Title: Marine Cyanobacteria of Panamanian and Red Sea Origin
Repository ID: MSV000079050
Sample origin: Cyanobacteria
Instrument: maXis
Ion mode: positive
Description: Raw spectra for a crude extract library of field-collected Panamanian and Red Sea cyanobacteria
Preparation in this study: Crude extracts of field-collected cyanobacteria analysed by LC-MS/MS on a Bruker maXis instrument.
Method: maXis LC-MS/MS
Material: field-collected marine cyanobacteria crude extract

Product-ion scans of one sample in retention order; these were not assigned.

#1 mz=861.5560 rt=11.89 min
861.551=21; 858.534=11; 843.534=8; 805.492=9; 800.531=10; 787.480=8; 751.426=16; 750.426=32; 749.425=51; 732.418=13; 731.415=27; 695.372=10; 694.365=26; 693.362=66; 676.355=9; 675.347=27; 638.306=14; 637.301=36; 619.295=14; 583.367=12; 581.238=10; 563.224=31; 529.308=21; 528.304=33; 527.300=95; 472.239=34; 471.238=100; 417.179=10; 416.179=36; 415.177=94; 365.194=8; 360.177=7; 267.123=8; 219.174=7; 163.111=25; 149.059=19.

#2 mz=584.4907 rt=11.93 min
582.409=61; 582.291=42; 581.422=43; 581.267=49; 550.735=48; 536.349=39; 522.159=69; 442.317=54; 441.322=61; 411.278=36; 361.155=54; 335.218=39; 315.180=81; 283.262=72; 282.143=59; 281.137=58; 268.118=53; 267.125=38; 250.189=40; 247.140=100; 225.077=83; 211.059=60; 198.119=52; 197.077=63; 193.061=36; 186.085=36; 179.075=50; 165.090=65; 163.073=53; 152.095=53; 123.118=63.

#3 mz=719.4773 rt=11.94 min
719.472=100; 717.563=15; 717.526=11; 716.488=15; 715.608=8; 715.539=10; 715.461=9; 658.506=9; 608.346=11; 607.356=10; 495.215=10; 415.930=8; 390.243=9; 360.232=7; 358.213=9; 357.207=9; 356.207=20; 351.206=8; 349.233=9; 324.234=16; 303.256=10; 285.245=8; 279.158=8; 258.138=9; 257.137=33; 240.187=9; 232.130=8; 225.166=11; 222.100=9; 197.104=8; 193.018=8; 173.128=7; 171.108=13; 159.118=11; 145.095=12; 105.071=9.

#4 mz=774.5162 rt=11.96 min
774.511=100; 772.494=15; 771.498=3; 716.501=4; 715.497=11; 714.489=20; 662.388=5; 659.421=3; 658.436=3; 655.482=3; 654.467=6; 603.372=3; 602.365=12; 600.349=3; 542.340=5; 415.220=3; 352.173=5; 335.174=4; 334.165=19; 332.150=5; 316.156=4; 307.173=3; 306.167=11; 305.161=3; 298.145=3; 295.116=8; 288.159=8; 277.109=8; 270.150=4; 261.145=3; 260.167=5; 259.098=5; 249.114=5; 243.140=3; 242.154=4; 184.073=3.

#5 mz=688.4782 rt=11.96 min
688.475=100; 686.457=14; 632.424=13; 631.419=23; 629.457=7; 628.450=16; 610.456=5; 579.316=5; 576.355=9; 574.337=6; 571.396=12; 519.293=10; 516.330=17; 459.272=10; 404.203=9; 325.165=14; 308.148=10; 290.140=7; 280.158=5; 279.164=5; 270.108=8; 269.102=63; 262.143=5; 252.094=8; 251.092=72; 244.135=5; 234.086=7; 233.080=37; 223.097=9; 215.070=6; 205.086=25; 189.091=5; 187.076=17; 177.092=7; 161.097=6; 141.067=5.

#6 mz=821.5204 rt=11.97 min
821.518=100; 819.771=5; 819.666=6; 819.565=27; 818.750=4; 818.563=30; 817.562=25; 648.359=4; 647.381=7; 590.898=5; 546.319=6; 545.299=11; 543.287=4; 541.280=5; 540.270=19; 539.698=3; 539.266=41; 538.258=13; 520.303=4; 519.292=18; 518.286=8; 517.275=24; 467.243=3; 461.749=4; 451.209=5; 379.188=4; 339.277=4; 334.136=3; 275.231=7; 272.221=4; 253.826=5; 233.183=5; 217.101=6; 211.138=4; 159.117=6; 146.117=4.

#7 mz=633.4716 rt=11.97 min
633.469=100; 631.765=3; 631.575=5; 631.560=3; 631.439=10; 631.322=4; 631.255=3; 630.491=6; 630.442=3; 564.274=3; 521.294=3; 507.323=4; 487.187=4; 376.230=6; 361.273=4; 347.244=5; 344.214=3; 333.245=7; 303.274=4; 285.228=3; 280.303=4; 277.219=4; 274.151=4; 272.157=4; 270.233=4; 261.211=6; 257.180=3; 241.197=4; 225.169=5; 211.222=5; 203.145=3; 200.100=4; 189.065=3; 159.118=3; 131.075=4; 107.088=8.

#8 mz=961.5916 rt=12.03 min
961.585=100; 959.773=8; 959.672=16; 959.605=20; 958.583=58; 957.616=7; 900.573=5; 899.603=8; 898.565=11; 877.605=6; 838.538=6; 799.537=7; 797.516=6; 787.491=4; 705.470=7; 705.340=9; 693.455=4; 683.431=4; 660.366=6; 659.365=6; 609.270=5; 605.400=5; 551.372=5; 449.195=4; 434.217=5; 417.214=5; 416.207=7; 398.192=4; 381.309=6; 358.277=6; 314.265=4; 313.278=6; 257.052=6; 203.143=6; 194.105=5; 171.120=5.

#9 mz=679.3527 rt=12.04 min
679.350=100; 677.453=8; 663.646=18; 662.640=23; 648.537=6; 635.307=6; 634.310=8; 633.305=23; 587.265=25; 579.293=8; 578.290=7; 577.270=6; 573.283=8; 561.280=8; 560.267=19; 559.270=62; 550.279=6; 549.291=10; 531.282=9; 519.357=7; 503.248=8; 485.215=7; 473.231=6; 459.225=6; 411.275=6; 376.229=6; 358.273=6; 352.357=9; 308.151=8; 307.137=8; 306.129=7; 290.144=9; 264.267=8; 262.140=8; 224.114=7; 105.071=6.

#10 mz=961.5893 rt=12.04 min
961.589=100; 959.594=40; 958.586=36; 957.812=4; 900.579=9; 899.575=5; 846.463=5; 799.536=4; 798.511=3; 793.540=5; 718.851=5; 706.333=5; 660.390=4; 660.352=6; 659.392=8; 659.355=19; 616.492=4; 605.399=7; 578.272=5; 546.326=5; 435.227=4; 434.212=4; 429.078=7; 416.207=4; 399.195=3; 398.197=12; 370.195=6; 314.288=4; 306.178=4; 284.175=5; 281.048=4; 199.108=5; 193.120=5; 161.098=5; 149.045=6; 147.118=5.

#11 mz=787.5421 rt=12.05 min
787.541=100; 785.605=28; 784.603=58; 784.457=12; 783.521=8; 731.487=10; 729.519=11; 728.523=14; 727.518=27; 727.439=9; 726.487=23; 706.541=12; 674.390=10; 667.473=12; 615.397=17; 614.365=13; 593.420=16; 554.337=11; 503.244=10; 497.828=10; 402.219=16; 364.172=13; 346.160=31; 328.151=13; 323.163=11; 318.173=33; 311.112=13; 309.136=11; 300.165=18; 283.140=14; 282.143=12; 273.154=8; 255.153=10; 245.119=10; 184.073=15; 100.064=9.

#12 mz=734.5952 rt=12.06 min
734.593=100; 732.576=21; 732.477=3; 731.577=7; 731.529=3; 731.461=4; 621.263=4; 591.432=4; 571.433=3; 561.344=4; 524.394=3; 522.382=3; 502.441=5; 474.379=3; 461.058=7; 449.216=3; 447.349=3; 446.347=6; 444.267=3; 428.338=5; 407.304=3; 383.203=3; 377.237=3; 344.258=3; 305.888=4; 277.107=3; 271.074=3; 253.202=3; 242.971=8; 236.154=3; 181.051=3; 179.000=4; 165.094=3; 147.122=4; 142.944=3; 112.127=3.

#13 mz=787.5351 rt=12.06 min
787.528=100; 785.612=20; 784.603=31; 728.519=19; 727.519=29; 726.490=24; 706.544=9; 705.533=9; 666.471=18; 615.382=10; 614.370=18; 593.417=12; 554.347=13; 532.308=12; 531.299=12; 522.373=10; 517.409=9; 502.236=10; 420.237=9; 403.181=9; 379.214=9; 364.174=14; 351.232=11; 347.166=14; 346.165=49; 335.255=10; 328.154=13; 318.170=14; 305.147=10; 301.158=11; 300.160=35; 256.163=12; 184.074=19; 181.092=13; 160.105=8; 145.099=10.

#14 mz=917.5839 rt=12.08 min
917.581=100; 915.605=11; 914.596=5; 913.581=6; 886.557=18; 885.553=16; 800.553=9; 799.551=10; 640.281=26; 639.281=55; 638.304=6; 637.299=9; 636.294=5; 635.287=6; 625.218=7; 621.278=6; 609.256=5; 608.261=26; 607.256=58; 606.249=12; 591.260=6; 581.269=11; 580.263=41; 579.260=90; 576.267=5; 575.264=10; 566.252=12; 565.245=30; 553.275=14; 552.273=23; 522.256=8; 521.254=17; 504.241=9; 503.242=17; 480.255=8; 465.228=5.

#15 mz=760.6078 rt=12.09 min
760.603=100; 758.589=29; 758.494=9; 757.597=17; 757.507=7; 756.571=7; 705.547=16; 648.465=7; 647.445=13; 633.403=8; 575.411=6; 551.406=6; 513.327=9; 504.367=8; 500.388=12; 482.369=6; 474.383=12; 472.372=9; 421.246=12; 420.238=11; 418.176=9; 386.219=12; 367.219=6; 364.186=9; 347.162=9; 346.173=8; 320.154=5; 318.170=14; 282.140=8; 272.164=6; 254.150=6; 184.074=8; 173.061=8.

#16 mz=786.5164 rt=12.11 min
786.512=100; 784.609=7; 783.579=2; 729.506=2; 728.506=3; 727.502=11; 726.490=17; 705.541=2; 675.391=3; 674.385=6; 667.473=3; 666.469=9; 615.374=2; 614.367=10; 555.348=2; 554.340=5; 531.288=3; 502.238=2; 420.239=2; 402.227=3; 365.178=2; 364.173=7; 347.167=9; 346.164=36; 329.155=4; 328.155=8; 319.170=2; 318.171=12; 301.162=5; 300.160=17; 284.169=2; 283.148=2; 282.149=7; 273.155=2; 272.168=7; 254.154=4.

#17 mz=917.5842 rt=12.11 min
917.580=100; 915.593=16; 914.590=7; 913.585=6; 886.553=9; 885.554=17; 844.567=5; 800.542=7; 799.543=11; 640.281=16; 639.281=41; 638.299=7; 636.285=11; 635.289=6; 608.255=14; 607.249=19; 606.244=15; 592.262=6; 591.261=6; 581.271=10; 580.266=26; 579.260=42; 575.263=7; 566.251=8; 565.244=18; 553.299=6; 553.265=6; 552.272=15; 551.264=7; 547.238=7; 521.253=10; 520.249=4; 515.248=5; 504.242=8; 503.243=15; 480.254=6.

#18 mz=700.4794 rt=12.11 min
700.476=100; 698.505=7; 697.580=11; 697.337=9; 641.461=13; 640.458=15; 593.274=7; 585.408=8; 547.268=8; 529.333=14; 528.379=10; 528.334=19; 527.528=14; 526.523=31; 509.518=7; 508.511=26; 471.244=7; 397.221=8; 390.232=8; 346.157=12; 321.147=9; 320.149=40; 318.169=10; 292.156=11; 285.294=10; 284.293=21; 274.147=8; 267.084=7; 256.133=15; 246.139=11; 242.247=19; 237.083=7; 228.137=8; 191.105=10; 165.056=11; 122.098=7.

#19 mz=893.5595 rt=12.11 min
893.555=57; 891.712=8; 891.652=8; 891.590=8; 891.539=6; 890.666=11; 890.592=9; 889.596=6; 879.557=6; 860.375=7; 721.486=10; 621.296=8; 616.258=7; 615.259=8; 611.261=8; 610.264=5; 583.237=5; 571.251=5; 561.291=8; 561.243=8; 541.251=13; 540.246=32; 539.241=100; 488.161=8; 421.233=5; 390.195=9; 377.127=8; 344.252=8; 310.355=8; 264.266=8; 214.076=7; 208.131=5; 146.119=11.

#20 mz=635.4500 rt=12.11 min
635.446=100; 633.435=31; 633.319=5; 632.450=5; 631.619=6; 604.287=6; 542.238=5; 523.320=12; 522.314=4; 521.298=17; 508.202=5; 505.316=4; 503.238=8; 499.201=4; 411.200=5; 410.187=7; 409.182=5; 406.252=10; 390.243=4; 353.355=6; 268.124=7; 253.100=6; 222.102=6; 199.148=4.

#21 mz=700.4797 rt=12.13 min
700.477=100; 697.555=4; 697.504=5; 641.460=10; 640.454=30; 588.356=12; 584.399=4; 529.326=8; 528.328=23; 527.525=4; 526.519=9; 509.506=6; 508.509=9; 416.205=9; 346.167=8; 322.159=4; 321.151=10; 320.151=40; 303.143=8; 302.137=12; 292.156=6; 285.294=5; 284.295=9; 274.144=13; 261.117=8; 257.135=4; 256.134=14; 246.151=6; 243.256=5; 242.245=6; 229.122=5; 228.143=4; 219.101=4; 159.118=4; 150.131=4; 122.097=5.

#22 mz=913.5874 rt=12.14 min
913.590=47; 910.556=12; 909.682=11; 886.549=21; 885.546=25; 800.556=11; 799.558=13; 640.294=18; 639.281=68; 638.307=15; 635.284=52; 634.276=12; 608.253=15; 607.259=56; 606.250=24; 592.272=13; 591.266=18; 581.265=16; 580.264=27; 579.260=100; 577.266=18; 576.278=17; 575.267=30; 566.249=14; 565.243=42; 553.273=21; 552.271=56; 547.233=14; 535.268=12; 521.251=32; 520.248=19; 504.247=12; 503.244=41; 480.240=12; 283.257=13; 146.118=39.

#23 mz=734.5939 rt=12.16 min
734.593=100; 732.575=56; 731.573=8; 731.505=6; 730.603=4; 730.532=7; 674.460=8; 673.469=18; 628.885=5; 621.355=9; 604.463=5; 603.360=8; 562.342=7; 561.340=22; 524.394=8; 522.368=7; 504.370=4; 472.358=4; 461.066=4; 446.345=12; 431.206=6; 428.321=7; 380.180=6; 297.097=5; 279.084=23; 261.077=7; 260.114=4; 242.979=6; 235.091=5; 233.083=9; 219.094=5; 207.106=6; 153.056=6; 145.104=5; 144.103=5; 97.061=5.

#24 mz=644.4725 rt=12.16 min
644.470=13; 642.617=14; 642.465=5; 642.355=6; 641.463=10; 641.358=6; 626.446=7; 507.336=9; 392.245=10; 391.247=38; 390.244=100; 389.233=11; 388.229=32; 373.235=8; 372.235=10; 370.224=17; 359.219=11; 358.213=18; 357.337=8; 356.207=7; 322.111=8; 264.269=6; 230.110=12; 199.099=5; 181.102=7; 175.135=6; 149.137=9; 149.092=7; 146.104=8; 145.100=9; 132.087=8; 126.911=8; 121.103=7; 105.067=11; 85.047=8; 62.067=8.

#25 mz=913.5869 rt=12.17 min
913.582=33; 911.585=10; 885.551=28; 843.534=17; 799.556=11; 641.289=11; 640.280=23; 639.281=62; 638.308=24; 637.292=10; 636.282=9; 635.289=43; 634.273=11; 608.249=19; 607.254=44; 606.247=24; 592.263=12; 591.262=33; 581.308=12; 580.260=24; 579.257=100; 576.266=12; 575.266=26; 566.239=16; 565.243=35; 552.280=17; 547.233=16; 521.253=16; 504.247=11; 503.242=37; 501.237=13; 480.244=9; 479.236=11; 332.128=9; 147.121=14; 146.117=14.

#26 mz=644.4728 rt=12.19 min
642.621=10; 641.588=6; 641.465=11; 641.398=6; 641.337=11; 479.735=10; 392.241=7; 391.249=26; 390.248=100; 389.238=14; 388.229=63; 372.233=23; 371.229=13; 370.219=14; 359.269=14; 356.198=6; 313.207=9; 252.269=11; 250.126=10; 241.155=10; 195.143=11; 195.115=8; 194.099=8; 173.042=13; 161.093=14; 157.095=7; 145.101=9; 141.083=7; 140.057=7; 117.070=8; 107.046=9; 97.011=8.

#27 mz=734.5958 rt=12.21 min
734.592=100; 732.572=53; 731.608=5; 731.560=8; 731.481=6; 730.554=6; 674.464=9; 673.469=15; 621.352=8; 604.453=5; 562.335=6; 561.340=21; 543.323=5; 525.244=6; 509.232=5; 506.382=5; 502.445=8; 500.406=5; 474.360=13; 461.057=11; 450.210=6; 449.205=14; 446.350=9; 443.728=7; 432.270=6; 426.270=6; 279.081=5; 262.078=6; 254.123=7; 243.213=6; 242.976=11; 231.107=6; 230.061=6; 219.091=5; 218.089=7; 133.101=7.

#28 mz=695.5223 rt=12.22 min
693.517=19; 692.510=38; 691.526=25; 691.472=16; 691.448=14; 640.454=58; 632.434=14; 618.474=18; 605.264=15; 588.346=49; 563.407=14; 562.400=28; 528.393=20; 528.324=51; 519.360=15; 507.357=19; 506.352=31; 445.262=18; 416.205=39; 394.224=30; 390.244=23; 376.215=25; 372.226=17; 321.156=17; 320.148=100; 302.141=37; 292.156=22; 284.127=16; 274.142=37; 256.133=37; 246.151=24; 230.159=25; 229.124=21; 228.140=16; 201.126=16; 182.082=21.

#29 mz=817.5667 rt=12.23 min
817.560=65; 815.515=6; 814.527=4; 760.502=7; 759.497=4; 756.533=4; 647.438=8; 647.376=14; 644.410=5; 589.375=3; 588.355=3; 587.353=4; 563.466=4; 554.380=3; 541.266=13; 540.269=42; 539.263=100; 538.255=53; 519.368=3; 516.240=4; 466.232=6; 465.225=4; 418.350=3; 418.266=4; 392.288=3; 388.152=4; 374.192=4; 323.111=6; 305.099=4; 259.091=6; 214.119=4; 213.169=3; 161.133=3; 146.116=7; 145.065=3; 120.991=3.

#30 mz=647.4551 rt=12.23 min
647.452=100; 645.490=12; 645.384=4; 644.439=6; 630.599=5; 538.356=5; 537.315=4; 536.328=4; 535.423=3; 535.323=14; 423.201=10; 395.726=5; 393.230=3; 392.285=3; 391.251=3; 390.306=4; 390.242=15; 389.236=11; 388.232=21; 370.216=5; 365.241=4; 356.204=6; 279.085=3; 264.262=6; 215.084=4; 207.100=4; 187.076=4; 178.063=3; 171.113=4; 161.094=4; 160.114=3; 157.096=4; 131.087=5.

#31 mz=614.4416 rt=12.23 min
614.437=100; 612.302=5; 611.530=6; 595.473=6; 503.319=9; 502.309=20; 447.258=10; 446.245=8; 390.187=21; 360.253=8; 320.146=10; 312.271=9; 311.263=10; 302.152=7; 301.117=6; 285.223=9; 280.109=7; 268.217=5; 243.228=7; 145.107=9; 135.117=9.

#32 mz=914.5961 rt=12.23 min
914.586=71; 911.594=15; 886.550=22; 799.554=15; 742.452=14; 641.282=13; 640.287=43; 639.280=100; 638.301=18; 637.300=13; 636.283=29; 635.282=61; 634.276=23; 609.255=13; 608.251=36; 607.252=63; 606.249=39; 592.256=18; 591.260=16; 581.261=23; 580.260=80; 579.259=86; 578.258=17; 576.269=23; 575.259=39; 567.249=13; 566.245=15; 565.244=49; 553.282=33; 552.271=52; 547.233=22; 522.260=15; 521.253=27; 503.245=29; 481.253=15; 480.257=15.

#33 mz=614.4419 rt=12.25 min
614.439=100; 612.282=3; 611.332=6; 610.192=4; 609.264=3; 516.507=3; 504.328=4; 503.389=2; 503.318=12; 502.313=39; 465.249=4; 446.243=3; 409.171=4; 391.185=4; 390.250=6; 390.188=10; 386.218=4; 350.196=4; 312.268=3; 311.252=7; 286.227=4; 285.218=4; 243.216=4; 206.157=3; 201.095=3; 187.143=2; 173.132=2; 161.134=3; 149.135=3; 145.100=2; 139.110=4; 134.058=2; 121.103=3; 117.067=2; 109.106=3; 105.067=2.

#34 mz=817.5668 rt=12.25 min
817.561=100; 815.626=5; 815.537=4; 815.449=11; 814.569=4; 814.437=9; 813.625=4; 813.538=4; 807.878=4; 760.512=8; 759.510=7; 708.469=4; 700.477=4; 699.481=5; 652.812=4; 647.372=4; 644.396=3; 626.401=4; 605.319=4; 594.379=4; 541.271=4; 540.265=30; 539.264=71; 538.256=28; 536.264=3; 496.382=4; 494.743=4; 476.269=4; 465.221=4; 388.152=4; 374.183=5; 324.137=4; 305.101=5; 249.121=4; 231.100=3; 146.114=5.

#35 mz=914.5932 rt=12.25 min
914.588=86; 911.581=17; 886.554=13; 885.556=33; 855.591=18; 800.551=17; 799.551=25; 640.294=28; 639.284=77; 637.304=28; 636.293=21; 635.285=55; 634.276=14; 619.253=14; 609.259=26; 608.258=34; 607.250=100; 606.246=36; 591.260=19; 581.274=19; 580.265=41; 579.258=64; 577.272=17; 576.264=16; 575.261=36; 566.242=29; 565.244=41; 559.231=17; 552.269=40; 535.255=14; 531.241=13; 522.260=18; 521.252=16; 504.247=26; 503.241=32; 465.229=18.

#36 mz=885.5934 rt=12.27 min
885.589=100; 883.700=3; 883.586=2; 883.514=3; 882.577=2; 881.606=2; 827.588=3; 826.549=2; 776.524=4; 775.549=2; 614.434=3; 610.273=5; 609.281=18; 608.290=30; 607.292=77; 606.285=34; 592.263=8; 591.262=6; 579.305=3; 579.255=4; 578.258=2; 550.251=3; 549.252=9; 548.271=10; 547.273=37; 539.235=3; 534.268=4; 533.253=3; 531.231=4; 521.276=2; 521.242=3; 520.237=2; 434.187=3; 314.147=3; 209.146=3; 111.026=2.

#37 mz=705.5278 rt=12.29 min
705.530=60; 703.497=34; 702.505=100; 701.483=39; 672.499=25; 623.400=24; 593.304=18; 590.373=16; 565.504=16; 554.076=16; 535.321=26; 530.338=19; 500.408=21; 482.390=23; 459.312=18; 405.221=17; 392.250=23; 391.249=52; 390.246=52; 373.214=19; 359.274=20; 358.277=75; 358.222=48; 336.141=17; 301.140=23; 297.095=40; 291.179=21; 259.141=27; 236.157=16; 227.194=23; 225.168=37; 138.064=24; 135.113=18; 132.089=25; 111.076=23; 105.071=19.

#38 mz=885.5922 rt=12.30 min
885.588=87; 883.630=3; 883.561=3; 869.567=3; 827.566=3; 826.610=3; 777.538=3; 775.527=4; 612.256=2; 610.281=10; 609.275=22; 608.294=50; 607.292=100; 606.286=48; 592.262=5; 591.258=9; 578.247=4; 550.256=7; 549.251=10; 548.272=14; 547.270=39; 539.241=4; 534.270=3; 531.248=4; 519.236=4; 518.356=2; 460.231=3; 398.835=3; 390.235=3; 358.284=3; 323.272=3; 285.113=2; 209.100=3; 200.128=3; 146.118=4; 135.118=2.

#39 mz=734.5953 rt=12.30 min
734.591=100; 732.575=57; 731.508=5; 686.170=5; 675.476=9; 674.465=17; 673.467=28; 629.559=5; 622.373=7; 621.357=14; 601.379=6; 569.306=5; 562.355=16; 561.334=27; 522.380=5; 502.439=7; 502.398=8; 488.390=8; 461.061=8; 450.220=12; 449.211=9; 447.357=9; 446.347=8; 428.337=5; 376.240=7; 337.087=9; 331.261=6; 287.190=7; 279.081=8; 242.979=11; 236.146=10; 219.095=11; 217.079=6; 179.008=5; 146.119=34; 144.102=10.

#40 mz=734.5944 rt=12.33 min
734.592=100; 732.575=75; 731.536=7; 731.483=6; 730.515=8; 674.464=13; 673.468=34; 629.471=16; 623.355=6; 622.362=7; 621.360=8; 562.340=8; 561.338=34; 491.238=10; 461.067=22; 450.226=7; 449.217=8; 447.351=7; 446.348=16; 333.151=5; 321.208=9; 279.087=16; 242.975=9; 236.146=9; 207.097=6; 188.051=11; 166.125=6; 162.118=9; 146.119=9; 144.102=6; 131.084=7.
